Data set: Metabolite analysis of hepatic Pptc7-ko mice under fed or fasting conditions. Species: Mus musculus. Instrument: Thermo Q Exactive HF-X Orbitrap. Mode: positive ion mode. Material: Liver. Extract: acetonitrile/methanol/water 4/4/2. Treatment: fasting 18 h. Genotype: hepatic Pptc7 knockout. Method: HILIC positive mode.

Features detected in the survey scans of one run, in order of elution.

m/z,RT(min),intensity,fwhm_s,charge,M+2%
787.6661,7.81,1.8e6,3,1,-
139.1227,7.81,1.1e6,52,-,-
495.4145,7.81,8.8e5,4,1,-
314.2317,7.81,8.7e5,4,-,-
799.6675,7.81,7.5e5,4,1,-
329.0185,7.81,6.8e5,6,-,-
809.6492,7.81,6.0e5,3,1,-
256.1034,7.81,5.7e5,6,-,-
408.3080,7.81,5.4e5,3,-,-
524.2739,7.81,4.9e5,4,-,-
359.2181,7.81,4.4e5,3,-,-
176.0291,7.82,3.9e6,6,1,-
568.3388,7.82,3.6e6,6,1,7
104.1072,7.82,2.6e6,5,-,-
150.9765,7.82,1.6e6,6,-,-
252.0150,7.82,1.4e6,6,1,-
217.0055,7.82,1.2e6,7,-,-
590.3207,7.82,1.0e6,6,-,-
247.0160,7.82,8.8e5,5,-,-
759.6318,7.82,7.4e5,3,-,-
567.3239,7.82,6.7e5,5,-,-
168.1492,7.82,6.6e5,20,-,-
681.4821,7.82,4.8e5,35,-,-
408.2504,7.82,4.6e5,3,-,-
311.2209,7.82,4.0e5,4,-,-
372.7774,7.82,3.9e5,3,-,-
74.0969,7.83,2.0e6,5,-,-
248.2110,7.83,8.3e5,5,2,-
113.1074,7.83,5.0e5,24,-,-
468.3677,7.83,3.5e5,4,-,-
480.3076,7.84,2.7e6,4,1,-
504.3055,7.84,9.6e5,4,1,-
313.2366,7.84,6.8e5,3,-,-
410.2659,7.84,6.1e5,3,-,-
335.2188,7.84,4.7e5,3,-,-
442.3518,7.85,3.3e6,4,1,-
390.2604,7.85,1.8e6,3,1,-
731.6044,7.85,1.6e6,3,1,-
566.3206,7.85,1.6e6,8,-,-
225.2069,7.85,6.1e5,28,-,-
165.0551,7.85,5.1e5,5,-,-
538.3860,7.85,4.7e5,5,1,-
729.5886,7.85,4.4e5,4,1,-
444.3684,7.85,4.3e5,4,-,-
476.2948,7.85,3.9e5,3,-,-
594.3754,7.85,3.5e5,4,-,-
172.1693,7.86,2.4e6,6,1,-
478.2920,7.86,1.8e6,3,1,-
356.2786,7.86,1.4e6,4,1,-
292.9913,7.86,8.1e5,8,-,-
199.1801,7.86,5.2e5,4,-,-
191.0812,7.86,3.4e5,4,-,-
358.2944,7.87,3.6e6,3,1,-
440.3363,7.87,1.5e6,4,1,-
374.9943,7.87,5.7e5,10,-,-
562.3260,7.87,5.2e5,5,-,-
152.1067,7.87,5.0e5,7,-,-
500.2744,7.87,3.8e5,4,-,-
214.0739,7.87,7.6e5,5,-,-
391.7769,7.87,4.0e5,3,-,-
313.2731,7.87,3.4e5,4,-,-
476.2741,7.88,2.0e6,3,1,-
701.5578,7.88,1.6e6,3,1,-
689.5579,7.88,1.3e6,3,1,-
398.2407,7.88,5.5e5,12,-,-
100.0872,7.88,4.7e5,7,-,-
532.3366,7.88,4.6e5,4,-,-
194.1649,7.88,4.4e5,13,-,-
498.2559,7.88,4.1e5,4,-,-
414.3207,7.89,2.3e6,4,1,-
510.3548,7.89,1.5e6,4,1,-
438.3204,7.89,1.0e6,4,1,-
146.1173,7.89,1.0e6,4,-,-
452.2763,7.89,4.6e5,3,-,-
558.2947,7.89,4.5e5,4,-,-
416.3363,7.90,2.0e6,4,1,-
361.2729,7.90,1.4e6,3,1,-
364.2450,7.90,1.4e6,3,1,-
675.5425,7.90,4.6e5,3,-,-
621.3026,7.90,4.0e5,4,1,-
218.9886,7.90,3.5e5,6,-,-
116.0707,7.91,4.0e6,4,1,-
203.0147,7.91,2.1e6,5,-,-
234.1518,7.91,1.3e6,5,1,-
594.3068,7.91,1.2e6,4,1,-
603.2972,7.91,6.9e5,4,1,-
616.2883,7.91,5.2e5,4,-,-
580.3595,7.91,4.3e5,4,1,-
578.3288,7.91,3.8e5,4,1,-
160.1330,7.91,3.5e5,5,-,-
185.1645,7.92,3.3e6,6,1,-
534.2947,7.92,2.2e6,3,1,10
600.3245,7.92,1.3e6,4,1,-
481.3994,7.92,1.1e6,4,1,-
241.2031,7.92,1.1e6,5,2,-
516.3050,7.92,8.9e5,4,1,-
281.9514,7.92,4.8e5,8,-,-
288.1597,7.92,3.9e5,5,2,-
494.3233,7.93,2.7e6,4,1,-
568.3389,7.94,3.9e6,4,1,9
